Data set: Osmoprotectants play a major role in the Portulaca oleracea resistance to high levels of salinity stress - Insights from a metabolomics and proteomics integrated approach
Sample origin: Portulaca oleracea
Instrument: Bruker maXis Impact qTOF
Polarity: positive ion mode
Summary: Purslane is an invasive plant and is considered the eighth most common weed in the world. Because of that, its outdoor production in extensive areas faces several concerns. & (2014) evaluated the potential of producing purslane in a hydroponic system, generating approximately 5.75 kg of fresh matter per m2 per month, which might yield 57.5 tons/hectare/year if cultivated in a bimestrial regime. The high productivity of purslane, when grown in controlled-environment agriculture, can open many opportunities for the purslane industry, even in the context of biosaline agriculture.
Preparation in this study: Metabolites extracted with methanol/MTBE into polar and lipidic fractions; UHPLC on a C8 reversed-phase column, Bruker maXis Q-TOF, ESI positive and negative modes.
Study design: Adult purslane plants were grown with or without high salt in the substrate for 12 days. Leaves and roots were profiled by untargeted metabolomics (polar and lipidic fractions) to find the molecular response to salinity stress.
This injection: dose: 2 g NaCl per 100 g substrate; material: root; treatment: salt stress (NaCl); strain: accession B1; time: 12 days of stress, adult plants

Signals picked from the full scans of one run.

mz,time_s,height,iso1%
368.9,521,8.8e2,-
875.3,522,8.6e2,-
777.9,522,8.4e2,-
371.3,523,2.4e3,-
758.6,523,8.9e2,-
1013.2,523,8.3e2,-
430.9,525,8.6e2,-
623.0,525,8.3e2,-
315.1,525,8.3e2,-
306.9,525,9.7e2,-
307.2,526,2.6e3,-
1012.7,526,8.9e2,-
797.6,526,1.3e3,-
523.9,526,9.8e2,-
739.2,526,8.8e2,-
896.6,526,1.0e3,-
336.9,526,9.8e2,-
868.1,527,1.1e3,-
461.4,527,1.0e3,-
431.2,528,1.1e3,-
809.6,528,8.6e2,-
838.6,528,1.2e3,-
509.8,529,8.6e2,-
293.2,530,1.4e3,-
489.8,530,1.4e3,-
453.8,530,1.3e3,-
664.5,530,1.2e3,-
954.7,530,1.0e3,-
327.2,530,1.8e3,-
897.1,531,1.0e3,-
307.2,531,2.1e3,-
867.6,531,1.2e3,-
700.5,532,1.1e3,-
722.5,532,9.9e2,-
339.3,532,8.5e2,-
762.6,533,9.7e2,-
495.8,533,8.3e2,-
859.6,533,8.2e2,-
720.2,534,1.0e3,-
362.9,534,1.5e3,-
297.9,534,1.2e3,-
294.9,535,2.7e3,-
875.6,535,1.0e3,-
339.3,535,9.0e2,-
371.3,535,2.7e3,-
926.2,536,9.0e2,-
681.8,536,8.9e2,-
323.1,536,2.4e3,-
550.6,536,9.6e2,-
623.0,536,9.4e2,-
781.1,536,9.4e2,-
1042.2,536,9.4e2,-
430.9,537,9.9e2,-
489.8,537,9.6e2,-
855.9,537,8.8e2,-
308.2,538,1.0e3,-
327.2,538,1.5e3,-
307.2,539,2.2e3,-
751.5,539,1.0e3,-
778.2,539,9.4e2,-
362.9,540,1.7e3,-
797.9,540,9.6e2,-
433.3,540,9.3e2,-
457.3,540,1.9e3,-
816.9,540,1.2e3,-
836.3,540,1.2e3,-
762.6,541,8.8e2,-
307.2,541,2.3e3,-
739.9,541,1.0e3,-
388.2,541,9.5e2,-
780.6,541,8.6e2,-
307.2,543,2.1e3,-
1013.2,543,1.0e3,-
438.4,543,9.3e2,-
700.8,543,8.7e2,-
301.1,544,1.3e3,-
758.6,544,1.2e3,-
719.8,544,9.8e2,-
430.9,544,1.0e3,-
513.8,544,1.0e3,-
362.9,545,1.3e3,-
531.9,545,1.2e3,-
330.9,545,9.7e2,-
458.2,545,8.3e2,-
351.0,545,8.2e2,-
489.8,545,2.2e3,-
379.0,545,2.1e3,-
453.8,545,1.5e3,-
336.9,545,1.1e3,-
495.8,545,1.0e3,-
336.9,545,9.6e2,-
894.3,546,8.3e2,-
482.4,546,1.1e3,-
896.6,546,9.0e2,-
661.8,546,8.3e2,-
362.9,547,1.2e3,-
367.1,547,9.6e2,-
739.5,547,1.0e3,-
809.6,547,9.8e2,-
955.2,547,9.0e2,-
